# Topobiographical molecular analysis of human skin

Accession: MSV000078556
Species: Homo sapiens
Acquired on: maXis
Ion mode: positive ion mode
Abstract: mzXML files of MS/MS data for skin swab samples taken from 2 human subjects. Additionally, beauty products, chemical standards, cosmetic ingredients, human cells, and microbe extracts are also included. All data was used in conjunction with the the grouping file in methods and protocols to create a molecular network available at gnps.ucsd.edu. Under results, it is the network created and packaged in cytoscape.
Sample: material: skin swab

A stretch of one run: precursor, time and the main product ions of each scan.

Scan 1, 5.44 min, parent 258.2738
peak 240.269 100
peak 163.076 62
peak 125.094 60
peak 225.181 41
peak 117.091 40
peak 99.079 36
peak 256.264 35
peak 105.034 34
peak 164.081 30
peak 173.005 25
peak 219.200 21
peak 98.067 21
peak 125.050 21
peak 189.115 21

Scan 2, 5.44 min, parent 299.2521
peak 284.293 100
peak 263.237 38
peak 245.228 21
peak 253.251 18
peak 275.260 17
peak 257.249 17
peak 258.247 16
peak 254.285 15
peak 155.142 14
peak 123.116 12
peak 171.143 12
peak 266.285 12
peak 167.143 11
peak 149.131 11

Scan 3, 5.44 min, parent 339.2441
peak 337.105 100
peak 339.249 39
peak 163.075 2
peak 97.967 2
peak 337.192 2

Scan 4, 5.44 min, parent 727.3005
peak 411.232 100
peak 105.070 58
peak 337.116 58
peak 225.164 51
peak 117.069 49
peak 693.417 44
peak 647.324 41
peak 149.061 39
peak 184.119 37
peak 141.070 36
peak 412.251 36
peak 119.087 35
peak 145.100 35
peak 537.339 35

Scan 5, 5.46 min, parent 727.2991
peak 416.065 100
peak 225.163 95
peak 121.100 72
peak 115.053 70
peak 143.085 70
peak 155.083 70
peak 129.067 60
peak 338.106 60
peak 351.279 60
peak 723.455 56
peak 294.219 54
peak 724.411 54
peak 337.101 53
peak 236.981 51

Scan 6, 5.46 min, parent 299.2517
peak 284.294 100
peak 257.247 32
peak 275.255 22
peak 123.116 16
peak 297.245 13
peak 233.196 12
peak 258.251 12
peak 103.073 11
peak 266.286 11
peak 276.260 10
peak 256.152 10
peak 279.139 10
peak 276.157 9
peak 133.083 9

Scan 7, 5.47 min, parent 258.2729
peak 163.074 100
peak 240.269 67
peak 203.181 52
peak 105.034 51
peak 103.078 49
peak 243.197 34
peak 109.103 32
peak 239.117 31
peak 226.126 30
peak 239.208 30
peak 118.917 29
peak 209.067 29
peak 117.090 28
peak 149.113 28

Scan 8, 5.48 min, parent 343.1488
peak 163.075 100
peak 105.034 62
peak 106.037 15
peak 282.280 12
peak 164.080 11
peak 217.138 11
peak 131.088 7
peak 320.658 7
peak 341.160 7
peak 300.189 6
peak 307.228 6
peak 125.099 6
peak 143.107 6
peak 225.216 6

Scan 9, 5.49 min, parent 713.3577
peak 581.370 100
peak 711.421 66
peak 311.219 62
peak 434.084 60
peak 441.200 53
peak 297.179 51
peak 358.325 49
peak 517.245 49
peak 105.069 47
peak 131.084 47
peak 193.124 47
peak 227.084 47
peak 421.080 47
peak 530.821 47

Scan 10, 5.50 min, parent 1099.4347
peak 559.263 100
peak 739.335 93
peak 799.353 72
peak 679.307 63
peak 131.085 58
peak 169.103 55
peak 417.250 51
peak 800.347 51
peak 860.387 50
peak 859.363 48
peak 919.390 48
peak 980.419 48
peak 231.123 43
peak 740.334 42

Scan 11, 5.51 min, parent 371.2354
peak 227.127 100
peak 189.111 76
peak 125.097 42
peak 171.102 40
peak 127.113 37
peak 128.117 28
peak 111.078 27
peak 163.073 26
peak 153.086 24
peak 369.348 21
peak 126.101 19
peak 212.116 19
peak 221.156 19
peak 119.082 18

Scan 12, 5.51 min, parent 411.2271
peak 135.080 100
peak 229.133 95
peak 332.234 70
peak 139.066 65
peak 331.204 62
peak 347.103 60
peak 357.245 60
peak 108.099 57
peak 381.679 57
peak 409.091 57
peak 161.137 55
peak 369.171 55
peak 393.361 55
peak 408.284 55

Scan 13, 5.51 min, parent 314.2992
peak 149.059 100
peak 296.294 42
peak 105.034 30
peak 297.298 9
peak 150.062 7
peak 314.303 5
peak 279.228 4
peak 151.068 4
peak 205.039 3
peak 237.112 3
peak 106.035 3
peak 295.221 3
peak 143.088 3
peak 217.199 3

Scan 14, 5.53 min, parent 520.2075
peak 149.058 100
peak 293.102 56
peak 193.084 25
peak 337.129 23
peak 105.033 23
peak 294.104 17
peak 150.062 15
peak 338.132 13
peak 143.107 13
peak 517.305 11
peak 360.271 11
peak 184.070 11
peak 163.075 9
peak 518.310 9

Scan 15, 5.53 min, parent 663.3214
peak 349.199 100
peak 337.103 59
peak 661.386 54
peak 660.391 44
peak 338.105 39
peak 249.113 35
peak 353.217 34
peak 228.130 29
peak 227.130 27
peak 365.141 26
peak 107.088 24
peak 343.210 23
peak 346.251 23
peak 159.066 22

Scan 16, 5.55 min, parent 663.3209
peak 661.404 100
peak 355.216 84
peak 622.366 56
peak 625.356 56
peak 493.239 53
peak 660.397 51
peak 365.134 50
peak 454.249 50
peak 133.067 48
peak 348.237 48
peak 621.369 48
peak 125.094 47
peak 249.105 46
peak 485.264 46

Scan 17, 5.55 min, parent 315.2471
peak 149.060 100
peak 150.062 20
peak 105.033 19
peak 279.233 11
peak 263.237 10
peak 141.126 10
peak 135.120 10
peak 245.223 9
peak 181.155 7
peak 127.111 6
peak 137.099 5
peak 142.132 5
peak 155.106 5
peak 155.143 5

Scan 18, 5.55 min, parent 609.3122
peak 607.345 100
peak 227.126 79
peak 337.103 79
peak 607.396 79
peak 573.349 69
peak 305.163 67
peak 357.198 67
peak 136.086 64
peak 251.120 60
peak 275.118 60
peak 313.140 60
peak 201.019 57
peak 245.151 57
peak 281.102 57

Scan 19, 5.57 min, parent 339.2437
peak 337.103 100
peak 337.231 8
peak 317.177 6
peak 299.177 4
peak 302.121 4
peak 183.136 3
peak 105.034 3
peak 209.116 3
peak 337.184 3
peak 298.153 3
peak 319.185 3
peak 177.129 3
peak 239.079 3
peak 97.965 3

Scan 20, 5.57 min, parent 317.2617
peak 149.059 100
peak 105.033 18
peak 150.063 13
peak 279.235 11
peak 297.298 11
peak 179.142 11
peak 281.246 10
peak 203.176 10
peak 141.127 7
peak 263.233 7
peak 299.262 7
peak 253.245 7
peak 139.112 7
peak 155.146 7

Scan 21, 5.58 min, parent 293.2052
peak 293.209 100
peak 275.199 50
peak 223.132 33
peak 151.108 18
peak 163.110 13
peak 95.050 12
peak 149.094 10
peak 224.135 9
peak 291.189 9
peak 215.184 9
peak 109.099 8
peak 259.203 7
peak 107.083 7
peak 133.100 7

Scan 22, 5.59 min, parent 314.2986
peak 149.060 100
peak 296.293 99
peak 105.033 29
peak 297.297 24
peak 150.062 16
peak 266.284 12
peak 278.286 7
peak 295.225 6
peak 298.295 6
peak 294.212 5
peak 312.322 5
peak 154.125 5
peak 117.071 3
peak 268.288 3

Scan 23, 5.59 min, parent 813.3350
peak 251.179 100
peak 119.085 74
peak 453.219 73
peak 732.347 66
peak 157.103 64
peak 171.118 61
peak 159.116 60
peak 311.199 60
peak 117.069 59
peak 131.088 59
peak 189.130 56
peak 141.068 54
peak 811.474 53
peak 252.183 50

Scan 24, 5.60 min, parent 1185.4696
peak 945.413 100
peak 826.363 76
peak 1065.454 69
peak 1005.413 60
peak 1125.480 60
peak 1005.455 54
peak 1066.452 49
peak 947.418 46
peak 766.342 44
peak 118.077 41
peak 1006.428 41
peak 885.385 36
peak 1180.528 36
peak 1183.554 35

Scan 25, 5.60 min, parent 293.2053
peak 293.210 100
peak 151.112 94
peak 152.117 16
peak 275.201 15
peak 177.127 15
peak 165.127 6
peak 257.188 6
peak 161.097 5
peak 237.146 5
peak 248.203 5
peak 247.201 4
peak 95.047 4
peak 291.192 4
peak 187.111 4

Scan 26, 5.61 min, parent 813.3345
peak 227.132 100
peak 453.224 94
peak 811.447 94
peak 809.410 88
peak 183.114 85
peak 223.147 85
peak 513.238 81
peak 143.086 79
peak 811.394 75
peak 127.059 69
peak 145.100 69
peak 251.178 67
peak 295.164 67
peak 311.199 67

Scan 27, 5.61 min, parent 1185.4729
peak 825.369 100
peak 1065.452 98
peak 563.297 90
peak 1125.479 88
peak 1005.417 87
peak 1181.542 86
peak 1006.431 82
peak 705.331 77
peak 503.284 75
peak 946.407 70
peak 1067.453 69
peak 826.371 67
peak 181.103 64
peak 1066.458 64

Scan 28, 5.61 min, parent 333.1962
peak 149.059 100
peak 105.033 32
peak 150.063 23
peak 106.036 10
peak 315.195 6
peak 286.185 5
peak 113.097 4
peak 279.233 4
peak 221.158 4
peak 298.237 4
peak 301.068 4
peak 302.152 4
peak 141.124 3
peak 149.092 3

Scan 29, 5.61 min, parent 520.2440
peak 163.075 100
peak 105.033 38
peak 221.116 31
peak 164.082 22
peak 369.136 20
peak 117.089 19
peak 265.102 14
peak 503.342 12
peak 518.298 11
peak 375.220 9
peak 118.094 9
peak 518.384 9
peak 371.214 9
peak 447.280 8

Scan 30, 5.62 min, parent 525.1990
peak 209.153 100
peak 253.134 98
peak 409.126 98
peak 211.172 95
peak 195.065 88
peak 227.168 85
peak 409.296 85
peak 227.127 83
peak 263.166 80
peak 275.174 78
peak 507.338 78
peak 505.356 75
peak 337.097 73
peak 509.384 73

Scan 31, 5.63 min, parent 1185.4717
peak 945.414 100
peak 1006.435 72
peak 885.380 60
peak 1066.443 60
peak 1005.428 53
peak 946.408 52
peak 503.277 46
peak 1125.462 45
peak 765.343 42
peak 1065.447 40
peak 325.199 39
peak 95.047 37
peak 1181.538 35
peak 232.121 34

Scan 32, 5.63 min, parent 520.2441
peak 163.074 100
peak 184.074 41
peak 117.089 39
peak 105.033 36
peak 369.129 19
peak 517.379 18
peak 104.110 16
peak 221.114 14
peak 164.076 14
peak 124.997 13
peak 98.985 12
peak 342.168 12
peak 502.328 12
peak 365.197 11

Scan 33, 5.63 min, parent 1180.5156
peak 1005.427 100
peak 1065.439 98
peak 945.406 97
peak 366.237 70
peak 258.131 68
peak 205.101 67
peak 231.115 65
peak 277.155 65
peak 444.265 65
peak 235.146 62
peak 1125.452 62
peak 247.140 57
peak 503.284 57
peak 233.130 55

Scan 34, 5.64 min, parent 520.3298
peak 184.073 100
peak 104.107 49
peak 163.075 49
peak 124.999 35
peak 117.091 33
peak 503.334 22
peak 502.326 20
peak 105.032 16
peak 105.110 12
peak 258.104 11
peak 483.315 10
peak 265.110 9
peak 221.114 9
peak 518.300 8

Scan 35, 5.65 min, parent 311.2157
peak 293.210 100
peak 294.214 56
peak 149.059 20
peak 211.130 17
peak 295.216 15
peak 275.201 15
peak 193.118 12
peak 128.062 11
peak 309.124 10
peak 283.169 9
peak 137.136 9
peak 169.055 8
peak 219.202 8
peak 228.146 8

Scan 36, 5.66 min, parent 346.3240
peak 328.319 100
peak 310.309 64
peak 163.073 63
peak 149.059 33
peak 329.322 23
peak 311.315 22
peak 281.312 18
peak 164.078 17
peak 119.049 16
peak 105.033 15
peak 292.289 14
peak 283.705 10
peak 167.065 10
peak 97.097 9

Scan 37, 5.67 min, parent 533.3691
peak 531.362 100
peak 497.806 49
peak 531.284 47
peak 217.160 46
peak 450.726 46
peak 219.099 40
peak 415.295 40
peak 177.084 38
peak 105.028 37
peak 252.164 35
peak 315.159 35
peak 405.223 35
peak 436.489 35
peak 497.369 35

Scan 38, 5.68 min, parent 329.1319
peak 149.060 100
peak 163.076 56
peak 119.048 26
peak 105.032 20
peak 293.209 16
peak 286.284 10
peak 164.078 9
peak 299.057 7
peak 327.331 7
peak 285.276 6
peak 296.284 6
peak 209.118 6
peak 295.231 6
peak 110.067 6

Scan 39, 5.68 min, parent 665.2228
peak 351.118 100
peak 337.102 75
peak 338.110 30
peak 352.121 30
peak 121.064 14
peak 365.130 13
peak 663.333 12
peak 169.112 11
peak 261.110 11
peak 320.244 11
peak 221.131 10
peak 215.025 10
peak 123.035 9
peak 203.102 9

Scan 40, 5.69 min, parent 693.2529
peak 365.136 100
peak 351.120 74
peak 352.125 30
peak 366.136 26
peak 691.451 14
peak 381.221 10
peak 677.402 10
peak 691.386 10
peak 334.136 9
peak 466.500 9
peak 133.078 8
peak 177.089 8
peak 293.223 8
peak 337.108 8

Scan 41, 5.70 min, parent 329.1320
peak 149.059 100
peak 163.075 61
peak 105.034 28
peak 119.049 26
peak 164.076 9
peak 327.337 7
peak 120.057 6
peak 296.294 5
peak 145.109 5
peak 326.131 5
peak 282.113 5
peak 125.061 4
peak 253.194 4
peak 287.083 4

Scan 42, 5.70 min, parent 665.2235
peak 351.119 100
peak 337.103 74
peak 352.123 28
peak 338.107 22
peak 662.407 5
peak 339.113 5
peak 663.317 3
peak 663.389 3
peak 277.143 3
peak 273.113 3
peak 179.002 3
peak 189.113 3
peak 521.340 3
peak 291.184 3

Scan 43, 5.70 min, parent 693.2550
peak 365.135 100
peak 351.118 59
peak 366.138 39
peak 352.123 21
peak 677.448 12
peak 353.127 10
peak 367.137 8
peak 489.361 8
peak 122.108 8
peak 429.316 7
peak 105.071 7
peak 209.116 7
peak 526.258 7
peak 210.137 7

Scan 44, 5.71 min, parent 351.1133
peak 349.196 100
peak 133.102 85
peak 323.143 74
peak 183.066 67
peak 309.177 61
peak 311.141 56
peak 302.149 48
peak 281.109 44
peak 291.192 41
peak 295.283 41
peak 108.995 39
peak 214.075 39
peak 219.211 39
peak 287.228 39

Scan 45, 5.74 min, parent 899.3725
peak 277.189 100
peak 337.217 93
peak 599.286 75
peak 296.293 70
peak 145.100 58
peak 147.116 55
peak 540.261 48
peak 207.117 45
peak 193.099 44
peak 169.101 43
peak 223.145 43
peak 195.118 41
peak 117.071 40
peak 539.301 40

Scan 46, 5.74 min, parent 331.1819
peak 149.060 100
peak 331.185 82
peak 105.033 22
peak 150.063 14
peak 95.051 5
peak 200.135 5
peak 141.849 5
peak 275.193 5
peak 313.268 5
peak 240.137 4
peak 247.204 4
peak 313.193 4
peak 151.146 4
peak 271.027 4

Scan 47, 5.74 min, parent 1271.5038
peak 1091.456 100
peak 1032.431 92
peak 1212.517 77
peak 971.422 71
peak 1211.522 70
peak 1152.494 64
peak 1092.482 60
peak 1093.488 55
peak 296.292 51
peak 1151.484 51
peak 1153.510 49
peak 1267.561 47
peak 221.118 45
peak 105.067 44

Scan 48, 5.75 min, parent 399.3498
peak 296.294 100
peak 297.297 20
peak 298.302 2

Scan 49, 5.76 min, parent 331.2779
peak 149.059 100
peak 105.031 19
peak 313.275 14
peak 239.234 10
peak 150.063 6
peak 137.132 5
peak 139.111 5
peak 127.146 5
peak 275.200 4
peak 113.974 4
peak 211.130 4
peak 245.104 4
peak 96.091 4
peak 109.103 4

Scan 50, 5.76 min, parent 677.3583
peak 365.134 100
peak 337.105 58
peak 366.138 23
peak 333.200 14
peak 163.075 11
peak 159.113 8
peak 335.176 7
peak 397.227 7
peak 200.121 6
peak 315.113 6
peak 105.074 6
peak 332.283 6
peak 621.420 6
peak 657.426 6

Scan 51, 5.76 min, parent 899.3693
peak 277.195 100
peak 338.216 51
peak 145.107 45
peak 153.067 44
peak 207.113 40
peak 599.279 40
peak 123.081 36
peak 337.208 36
peak 778.832 36
peak 189.067 35
peak 209.087 35
peak 479.234 35
peak 895.444 35
peak 155.082 33

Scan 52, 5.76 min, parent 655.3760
peak 331.281 100
peak 313.270 38
peak 338.105 35
peak 337.102 23
peak 149.100 23
peak 332.289 18
peak 163.059 15
peak 389.279 15
peak 314.279 14
peak 239.234 13
peak 587.379 12
peak 449.305 12
peak 265.155 12
peak 109.100 10

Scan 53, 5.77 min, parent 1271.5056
peak 1211.496 100
peak 1031.436 86
peak 1092.458 84
peak 1151.489 84
peak 1212.510 82
peak 1091.459 76
peak 911.395 59
peak 1267.592 55
peak 1152.483 54
peak 972.425 50
peak 971.423 49
peak 1093.470 48
peak 1153.486 42
peak 271.146 40

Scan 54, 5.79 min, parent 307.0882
peak 291.194 100
peak 163.074 48
peak 153.089 23
peak 165.090 22
peak 105.033 20
peak 263.198 18
peak 245.190 17
peak 273.184 14
peak 292.200 14
peak 164.079 13
peak 125.097 10
peak 107.086 9
peak 151.111 8
peak 179.106 8

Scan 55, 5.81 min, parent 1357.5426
peak 1297.553 100
peak 1237.512 64
peak 997.436 47
peak 1298.554 47
peak 1177.496 39
peak 1299.574 32
peak 1178.494 31
peak 1238.535 31
peak 303.176 27
peak 377.229 25
peak 1353.615 25
peak 1354.622 25
peak 1117.477 24
peak 219.111 22

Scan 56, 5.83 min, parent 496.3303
peak 184.073 100
peak 104.106 77
peak 124.999 62
peak 478.327 30
peak 479.333 14
peak 105.110 10
peak 98.985 9
peak 167.107 8
peak 461.328 8
peak 121.100 8
peak 258.106 7
peak 185.079 6
peak 186.077 6
peak 281.175 6

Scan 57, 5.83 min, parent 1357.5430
peak 1297.546 100
peak 1298.552 75
peak 1237.519 67
peak 1177.509 61
peak 1354.584 56
peak 1238.530 54
peak 1354.635 52
peak 1178.514 52
peak 1239.528 41
peak 997.452 39
peak 1299.579 35
peak 1057.462 35
peak 1058.459 33
peak 1117.476 33

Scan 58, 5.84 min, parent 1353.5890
peak 1297.547 100
peak 1353.607 73
peak 1237.527 53
peak 1298.564 53
peak 555.310 34
peak 299.175 30
peak 1238.523 30
peak 495.281 27
peak 1177.518 27
peak 1178.503 27
peak 997.413 25
peak 203.110 23
peak 167.093 21
peak 255.123 21

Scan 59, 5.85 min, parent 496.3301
peak 184.073 100
peak 104.106 98
peak 125.000 56
peak 478.327 27
peak 479.321 15
peak 480.330 12
peak 209.152 12
peak 185.077 10
peak 261.107 10
peak 166.063 10
peak 171.114 10
peak 423.315 10
peak 223.161 10
peak 134.110 9

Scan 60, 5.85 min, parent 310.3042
peak 280.303 100
peak 293.212 63
peak 245.182 61
peak 91.056 59
peak 247.204 55
peak 275.198 47
peak 308.223 47
peak 165.126 45
peak 241.204 45
peak 271.260 45
peak 278.143 45
peak 147.118 43
peak 149.126 43
peak 163.108 43
